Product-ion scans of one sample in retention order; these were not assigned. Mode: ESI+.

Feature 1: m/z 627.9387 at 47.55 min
{177.159, 8}
{221.112, 13}
{251.724, 13}
{265.332, 9}
{354.822, 11}
{398.842, 13}
{494.534, 20}
{502.959, 100}
{583.966, 14}
{606.178, 15}

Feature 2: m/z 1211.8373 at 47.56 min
{309.223, 83}
{313.315, 67}
{353.251, 61}
{357.389, 53}
{441.044, 60}
{485.321, 52}
{661.367, 53}
{709.560, 57}
{929.717, 70}
{1167.739, 100}

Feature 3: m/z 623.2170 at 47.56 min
{251.806, 8}
{273.858, 8}
{342.031, 13}
{363.971, 15}
{385.760, 10}
{502.856, 31}
{503.570, 20}
{571.219, 11}
{606.592, 9}
{615.139, 100}

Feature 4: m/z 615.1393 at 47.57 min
{265.165, 25}
{273.729, 35}
{357.342, 25}
{363.893, 41}
{385.822, 32}
{494.436, 44}
{502.809, 100}
{503.526, 25}
{570.988, 45}
{592.900, 32}

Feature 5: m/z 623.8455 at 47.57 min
{251.884, 6}
{295.855, 5}
{342.021, 8}
{363.841, 6}
{502.885, 20}
{503.485, 14}
{571.000, 5}
{571.683, 6}
{614.996, 100}
{615.667, 46}

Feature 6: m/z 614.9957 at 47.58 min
{221.237, 19}
{273.744, 11}
{319.828, 18}
{341.929, 26}
{357.282, 11}
{363.829, 14}
{494.393, 20}
{503.066, 100}
{571.224, 15}
{593.249, 19}

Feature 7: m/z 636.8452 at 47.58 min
{229.803, 6}
{251.825, 8}
{273.828, 8}
{355.057, 5}
{377.025, 8}
{503.118, 42}
{584.231, 9}
{619.558, 6}
{627.931, 100}
{628.668, 44}

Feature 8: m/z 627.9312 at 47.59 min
{199.222, 8}
{251.759, 13}
{273.925, 14}
{354.890, 7}
{376.928, 14}
{383.124, 7}
{494.422, 7}
{503.068, 100}
{584.239, 23}
{606.487, 7}

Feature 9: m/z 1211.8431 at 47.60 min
{309.227, 51}
{313.335, 54}
{353.250, 53}
{529.519, 49}
{573.317, 45}
{705.412, 54}
{987.907, 78}
{1035.964, 51}
{1123.929, 83}
{1167.970, 100}

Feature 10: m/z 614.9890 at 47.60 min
{221.078, 19}
{229.797, 21}
{273.848, 21}
{341.714, 19}
{363.707, 20}
{494.535, 26}
{503.102, 100}
{571.184, 18}
{592.967, 21}
{605.973, 40}

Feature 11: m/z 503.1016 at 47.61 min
{133.151, 10}
{229.924, 18}
{251.744, 35}
{273.793, 19}
{295.735, 13}
{459.146, 24}
{481.088, 20}
{485.379, 14}
{494.503, 100}
{495.567, 15}

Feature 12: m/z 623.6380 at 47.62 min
{273.822, 8}
{295.801, 9}
{341.968, 12}
{364.004, 10}
{385.976, 12}
{503.101, 41}
{571.138, 11}
{593.206, 9}
{614.968, 100}
{615.656, 46}

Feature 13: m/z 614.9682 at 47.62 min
{221.211, 28}
{229.850, 22}
{319.686, 22}
{341.727, 25}
{357.255, 20}
{363.961, 18}
{386.003, 28}
{503.004, 100}
{571.040, 38}
{593.255, 25}

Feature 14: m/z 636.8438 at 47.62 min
{251.791, 8}
{355.018, 10}
{377.019, 9}
{502.865, 31}
{503.587, 25}
{584.291, 10}
{619.418, 8}
{627.202, 16}
{627.940, 100}
{628.652, 66}

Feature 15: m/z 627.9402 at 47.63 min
{229.746, 14}
{251.840, 23}
{273.855, 12}
{339.280, 14}
{376.915, 12}
{398.814, 12}
{494.458, 15}
{503.086, 100}
{584.238, 16}
{606.069, 11}

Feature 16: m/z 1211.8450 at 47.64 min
{357.374, 79}
{397.380, 57}
{441.269, 49}
{573.385, 100}
{661.456, 62}
{663.717, 46}
{837.526, 49}
{987.595, 49}
{1123.943, 73}
{1125.030, 73}

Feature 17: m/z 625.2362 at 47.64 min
{251.794, 5}
{363.951, 4}
{385.939, 5}
{503.134, 17}
{615.033, 100}
{615.677, 72}
{616.721, 5}

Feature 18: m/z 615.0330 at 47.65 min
{229.802, 29}
{251.714, 27}
{273.828, 26}
{341.900, 33}
{363.833, 31}
{494.444, 30}
{502.863, 100}
{503.560, 42}
{571.173, 30}
{593.222, 29}

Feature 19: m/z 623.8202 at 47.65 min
{251.818, 5}
{342.011, 7}
{363.984, 5}
{385.775, 5}
{502.929, 18}
{503.570, 12}
{571.258, 7}
{593.195, 6}
{615.148, 100}
{616.212, 9}

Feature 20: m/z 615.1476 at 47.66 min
{221.257, 51}
{229.746, 31}
{251.768, 30}
{341.840, 50}
{364.012, 37}
{494.552, 37}
{502.877, 100}
{503.580, 39}
{571.198, 29}
{593.041, 32}

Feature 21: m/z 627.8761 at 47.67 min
{221.116, 12}
{229.848, 14}
{251.772, 14}
{295.804, 7}
{376.887, 9}
{458.971, 8}
{494.437, 13}
{503.009, 100}
{584.043, 12}
{606.338, 11}

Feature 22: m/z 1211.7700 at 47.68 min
{265.292, 42}
{309.317, 56}
{353.322, 43}
{397.480, 60}
{485.327, 50}
{529.527, 100}
{573.349, 46}
{727.768, 43}
{987.582, 69}
{1079.897, 52}

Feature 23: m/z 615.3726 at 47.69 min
{221.225, 19}
{273.800, 18}
{319.916, 16}
{341.925, 33}
{357.329, 13}
{363.902, 13}
{385.971, 20}
{503.130, 100}
{571.184, 25}
{593.238, 20}

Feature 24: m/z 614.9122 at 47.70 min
{221.191, 27}
{229.779, 18}
{273.785, 26}
{317.723, 14}
{341.871, 41}
{363.922, 25}
{385.793, 19}
{502.996, 100}
{571.012, 43}
{592.930, 15}

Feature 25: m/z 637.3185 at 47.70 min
{503.128, 25}
{504.007, 5}
{584.237, 6}
{627.102, 7}
{628.214, 100}
{629.172, 11}

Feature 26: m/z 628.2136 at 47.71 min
{221.176, 13}
{273.807, 14}
{295.702, 17}
{354.806, 17}
{376.866, 18}
{494.467, 23}
{503.052, 100}
{504.054, 11}
{584.198, 19}
{606.055, 12}

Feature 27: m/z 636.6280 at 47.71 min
{221.121, 6}
{229.755, 5}
{273.721, 5}
{383.350, 6}
{503.132, 44}
{504.060, 6}
{619.770, 6}
{627.084, 11}
{628.144, 100}
{629.078, 9}

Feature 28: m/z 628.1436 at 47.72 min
{177.196, 8}
{221.213, 13}
{229.807, 7}
{265.327, 7}
{354.842, 13}
{376.992, 14}
{494.249, 12}
{503.108, 100}
{584.185, 19}
{606.210, 18}

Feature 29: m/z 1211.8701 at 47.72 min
{309.338, 85}
{353.395, 72}
{357.371, 72}
{529.557, 100}
{573.552, 54}
{601.609, 62}
{617.506, 56}
{661.404, 73}
{705.426, 75}
{1168.184, 91}

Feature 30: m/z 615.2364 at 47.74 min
{177.122, 21}
{221.249, 17}
{251.730, 19}
{273.812, 18}
{341.959, 32}
{357.329, 18}
{363.947, 30}
{494.447, 18}
{502.970, 100}
{592.927, 18}

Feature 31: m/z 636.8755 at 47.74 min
{221.256, 5}
{251.825, 6}
{273.849, 5}
{383.339, 5}
{502.905, 21}
{606.223, 5}
{619.665, 5}
{627.171, 12}
{628.205, 100}
{629.229, 8}

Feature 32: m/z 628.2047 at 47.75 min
{133.178, 10}
{177.129, 13}
{251.725, 15}
{273.850, 17}
{354.733, 10}
{376.760, 10}
{494.260, 14}
{502.877, 100}
{503.536, 41}
{606.257, 14}

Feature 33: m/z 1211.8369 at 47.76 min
{309.136, 93}
{357.351, 66}
{397.244, 60}
{441.282, 76}
{485.150, 71}
{577.468, 68}
{661.458, 52}
{987.625, 100}
{1167.978, 55}
{1168.882, 62}

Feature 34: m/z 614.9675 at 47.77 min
{177.211, 23}
{221.243, 31}
{229.755, 35}
{319.998, 23}
{341.735, 27}
{363.729, 25}
{494.546, 33}
{502.929, 100}
{571.084, 27}
{593.189, 29}

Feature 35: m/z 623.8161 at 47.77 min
{273.829, 6}
{295.857, 5}
{363.791, 5}
{385.906, 9}
{407.984, 6}
{503.126, 35}
{504.062, 5}
{571.167, 9}
{615.052, 100}
{615.729, 32}

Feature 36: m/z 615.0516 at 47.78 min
{177.115, 16}
{221.177, 15}
{319.901, 18}
{341.761, 23}
{363.966, 20}
{385.811, 17}
{494.377, 17}
{502.981, 100}
{571.058, 24}
{593.287, 26}

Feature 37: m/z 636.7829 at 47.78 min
{295.847, 7}
{376.736, 5}
{398.956, 6}
{503.106, 40}
{504.070, 8}
{584.253, 5}
{606.143, 7}
{627.146, 10}
{628.200, 100}
{629.116, 8}

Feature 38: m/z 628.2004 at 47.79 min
{221.212, 12}
{265.153, 8}
{273.703, 13}
{295.716, 14}
{354.785, 12}
{376.835, 8}
{494.438, 15}
{503.051, 100}
{584.062, 17}
{606.067, 17}

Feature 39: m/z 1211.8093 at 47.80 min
{309.323, 56}
{353.269, 69}
{357.337, 100}
{397.300, 56}
{573.587, 55}
{617.487, 68}
{793.473, 77}
{929.550, 61}
{987.657, 53}
{1123.997, 76}

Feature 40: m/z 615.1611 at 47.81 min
{207.776, 21}
{221.249, 27}
{313.352, 14}
{319.719, 15}
{341.902, 28}
{363.889, 38}
{494.276, 20}
{503.050, 100}
{571.112, 36}
{593.124, 15}

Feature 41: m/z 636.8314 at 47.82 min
{229.796, 7}
{251.790, 7}
{273.798, 9}
{377.037, 10}
{502.931, 36}
{503.615, 24}
{619.656, 8}
{627.062, 14}
{627.963, 100}
{628.735, 49}

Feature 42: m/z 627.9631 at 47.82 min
{133.148, 8}
{177.054, 11}
{221.217, 16}
{251.758, 11}
{354.853, 10}
{376.827, 16}
{494.499, 9}
{503.088, 100}
{583.994, 14}
{606.260, 14}

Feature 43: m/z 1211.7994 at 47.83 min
{353.260, 71}
{397.176, 63}
{441.204, 58}
{485.307, 100}
{661.418, 60}
{859.735, 53}
{973.586, 61}
{987.456, 76}
{1123.978, 76}
{1167.826, 89}

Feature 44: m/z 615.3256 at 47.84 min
{177.135, 13}
{221.185, 20}
{273.823, 15}
{319.992, 17}
{341.971, 29}
{363.908, 31}
{494.385, 15}
{503.080, 100}
{571.200, 18}
{593.210, 20}

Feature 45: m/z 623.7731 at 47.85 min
{251.805, 9}
{273.771, 7}
{341.982, 7}
{363.956, 8}
{385.964, 11}
{503.153, 35}
{571.251, 9}
{593.341, 7}
{614.939, 100}
{615.674, 49}

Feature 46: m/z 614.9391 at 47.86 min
{177.074, 12}
{251.747, 25}
{273.835, 19}
{313.354, 13}
{319.788, 16}
{341.802, 24}
{363.772, 22}
{385.869, 14}
{503.025, 100}
{571.084, 16}

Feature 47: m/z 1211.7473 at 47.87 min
{309.306, 56}
{357.272, 100}
{485.400, 60}
{529.272, 69}
{573.496, 64}
{841.303, 52}
{881.411, 62}
{987.789, 55}
{1123.552, 52}
{1167.755, 77}

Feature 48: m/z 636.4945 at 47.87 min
{221.184, 6}
{229.789, 6}
{398.895, 9}
{420.815, 5}
{503.148, 53}
{504.075, 7}
{619.910, 7}
{627.105, 14}
{628.180, 100}
{629.102, 7}

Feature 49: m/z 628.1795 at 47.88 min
{221.226, 29}
{229.735, 14}
{251.793, 20}
{273.810, 16}
{354.828, 20}
{494.378, 36}
{502.806, 100}
{503.506, 32}
{584.196, 14}
{606.086, 15}

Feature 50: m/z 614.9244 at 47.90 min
{221.123, 16}
{229.750, 19}
{265.299, 18}
{319.773, 12}
{341.766, 18}
{357.388, 16}
{363.982, 20}
{494.580, 23}
{503.041, 100}
{593.176, 21}

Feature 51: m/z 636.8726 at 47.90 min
{273.702, 5}
{295.914, 6}
{377.066, 5}
{399.152, 6}
{503.124, 34}
{504.189, 6}
{606.327, 6}
{627.176, 15}
{628.205, 100}
{629.089, 11}

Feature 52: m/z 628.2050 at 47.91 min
{177.228, 8}
{221.125, 17}
{339.172, 10}
{354.801, 10}
{376.800, 12}
{383.252, 8}
{494.205, 13}
{503.125, 100}
{583.960, 9}
{606.059, 17}

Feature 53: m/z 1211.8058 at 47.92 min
{353.286, 46}
{357.272, 43}
{397.222, 38}
{441.421, 56}
{485.305, 67}
{529.590, 82}
{573.451, 44}
{617.350, 58}
{661.487, 42}
{749.355, 100}

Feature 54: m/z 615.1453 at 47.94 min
{221.237, 23}
{243.164, 23}
{313.320, 16}
{319.916, 19}
{341.809, 29}
{363.952, 28}
{494.492, 16}
{503.052, 100}
{571.030, 28}
{593.077, 27}

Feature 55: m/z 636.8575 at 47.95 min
{273.780, 5}
{398.910, 5}
{503.125, 38}
{504.105, 7}
{584.074, 6}
{605.921, 6}
{619.731, 6}
{627.126, 13}
{628.214, 100}
{629.231, 9}

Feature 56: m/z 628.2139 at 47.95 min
{177.211, 13}
{221.232, 8}
{229.807, 15}
{251.758, 7}
{354.965, 11}
{459.275, 8}
{494.360, 9}
{502.984, 100}
{584.182, 12}
{605.828, 14}

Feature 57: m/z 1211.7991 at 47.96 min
{309.260, 66}
{313.314, 94}
{357.401, 50}
{485.405, 100}
{573.298, 79}
{661.416, 69}
{881.806, 48}
{987.656, 42}
{1105.747, 80}
{1123.879, 53}

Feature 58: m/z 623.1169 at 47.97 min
{273.815, 9}
{341.953, 16}
{363.768, 10}
{385.782, 12}
{408.020, 8}
{503.099, 58}
{571.220, 16}
{593.224, 13}
{606.680, 10}
{615.164, 100}

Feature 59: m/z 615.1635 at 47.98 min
{177.147, 11}
{221.161, 12}
{229.887, 9}
{273.749, 22}
{313.385, 9}
{319.752, 13}
{363.865, 21}
{503.090, 100}
{571.053, 11}
{593.166, 21}

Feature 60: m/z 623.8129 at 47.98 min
{229.831, 8}
{273.715, 8}
{342.046, 10}
{385.776, 8}
{502.846, 24}
{503.551, 21}
{571.235, 10}
{606.712, 8}
{615.028, 100}
{615.715, 49}

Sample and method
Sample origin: Natrarchaeobius haloalkaliphilus
Instrument: LTQ XL
Study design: Intact polar lipids of halo(alkali)philic archaea from hypersaline lakes were profiled, one run per strain. The design is a survey of lipid composition across species, with no experimental treatment.
Run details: setting: hypersaline lake isolate; material: archaeal biomass lipid extract
Project: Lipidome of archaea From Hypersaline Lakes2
